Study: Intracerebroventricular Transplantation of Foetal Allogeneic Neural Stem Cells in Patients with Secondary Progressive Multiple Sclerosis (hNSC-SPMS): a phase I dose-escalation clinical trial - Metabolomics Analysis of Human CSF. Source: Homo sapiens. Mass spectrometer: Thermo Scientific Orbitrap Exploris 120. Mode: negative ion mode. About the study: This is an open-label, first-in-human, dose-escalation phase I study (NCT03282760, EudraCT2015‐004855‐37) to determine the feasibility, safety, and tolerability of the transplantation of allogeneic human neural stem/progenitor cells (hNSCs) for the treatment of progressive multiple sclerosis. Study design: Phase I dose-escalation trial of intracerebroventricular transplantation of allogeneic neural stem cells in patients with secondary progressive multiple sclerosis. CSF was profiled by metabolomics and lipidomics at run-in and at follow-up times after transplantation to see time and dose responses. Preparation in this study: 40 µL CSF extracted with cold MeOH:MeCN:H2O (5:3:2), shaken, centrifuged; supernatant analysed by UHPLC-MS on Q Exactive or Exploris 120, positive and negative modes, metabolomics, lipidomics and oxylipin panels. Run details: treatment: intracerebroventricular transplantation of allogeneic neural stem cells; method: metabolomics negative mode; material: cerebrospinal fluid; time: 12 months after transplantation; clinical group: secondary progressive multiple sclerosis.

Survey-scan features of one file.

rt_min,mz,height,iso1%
0.58,307.9585,2.1e6,9
0.58,288.9875,1.9e6,8
0.58,246.9394,1.6e6,6
0.59,306.9606,3.0e6,11
0.60,194.9275,4.3e6,-
0.60,138.9707,3.7e6,2
0.60,96.9601,2.1e7,-
0.60,134.8947,4.6e6,-
0.60,303.0835,2.9e6,13
0.60,129.0194,2.3e6,-
0.60,136.8917,1.7e6,-
0.60,237.0075,1.6e6,10
0.61,173.0092,8.3e6,7
0.62,163.8403,3.2e6,-
0.63,191.0196,2.9e8,7
0.63,87.0087,1.7e6,5
0.64,111.0088,1.6e7,5
0.64,282.9161,2.0e6,-
0.64,135.0299,2.7e7,5
0.64,165.0405,1.8e7,6
0.64,195.0510,6.2e6,6
0.64,308.0988,4.5e6,13
0.64,166.8366,2.0e6,-
0.65,162.8425,1.2e7,-
0.65,164.8396,9.3e6,-
0.65,163.8404,6.6e6,-
0.65,165.8374,6.4e6,-
0.65,166.8350,3.8e6,-
0.65,167.8344,1.9e6,-
0.65,105.0194,1.8e6,-
0.65,168.8320,1.6e6,-
0.65,130.8893,2.5e7,12
0.65,128.8922,2.2e7,13
0.65,146.8668,5.3e6,-
0.65,144.8697,4.9e6,-
0.65,152.9366,2.1e6,-
0.65,148.8639,1.9e6,-
0.65,154.9337,1.5e6,-
0.66,175.0248,8.1e6,6
0.66,502.6326,9.7e6,19
0.66,444.6739,7.5e6,-
0.66,500.6355,7.3e6,18
0.66,442.6769,6.5e6,-
0.66,384.7182,5.9e6,-
0.66,386.7152,5.6e6,-
0.66,446.6709,4.9e6,-
0.66,620.5469,4.6e6,51
0.66,388.7123,3.2e6,-
0.66,506.6266,3.1e6,-
0.66,648.5277,2.8e6,-
0.66,676.5085,2.8e6,70
0.66,440.6798,2.7e6,-
0.66,590.5690,2.6e6,-
0.66,589.5706,2.6e6,-
0.66,591.5675,2.5e6,-
0.66,616.5528,2.5e6,-
0.66,736.4641,2.3e6,63
0.66,382.7212,2.3e6,-
0.66,498.6384,2.2e6,-
0.66,647.5292,2.0e6,-
0.66,448.6680,1.8e6,-
0.66,588.5722,1.7e6,-
0.66,592.5660,1.6e6,-
0.67,92.9280,1.3e8,-
0.67,94.9250,8.2e7,-
0.67,268.8009,4.8e7,-
0.67,270.7980,3.1e7,-
0.67,266.8039,3.1e7,-
0.67,96.9221,1.4e7,-
0.67,150.8867,1.4e7,-
0.67,152.8837,1.3e7,-
0.67,210.8423,1.2e7,-
0.67,326.7596,1.2e7,-
0.67,328.7567,1.0e7,-
0.67,208.8453,1.0e7,-
0.67,560.5912,9.7e6,9
0.67,272.7950,9.7e6,-
0.67,212.8394,6.5e6,-
0.67,324.7626,6.4e6,-
0.67,794.4227,6.1e6,24
0.67,558.5942,5.7e6,9
0.67,618.5498,5.6e6,-
0.67,154.8808,4.4e6,-
0.67,792.4257,4.3e6,-
0.67,330.7538,4.0e6,-
0.67,564.5853,3.9e6,-
0.67,619.5484,3.6e6,-
0.67,678.5055,3.5e6,38
0.67,798.4168,3.1e6,-
0.67,649.5263,2.0e6,-
0.67,617.5514,2.0e6,-
0.67,650.5247,2.0e6,67
0.67,790.4288,1.9e6,-
0.67,556.5970,1.8e6,-
0.67,145.9630,1.7e6,-
0.67,800.4137,1.6e6,-
0.67,274.7921,1.5e6,-
0.67,146.9830,2.8e7,4
0.67,322.8560,4.5e6,-
0.67,264.8973,3.6e6,-
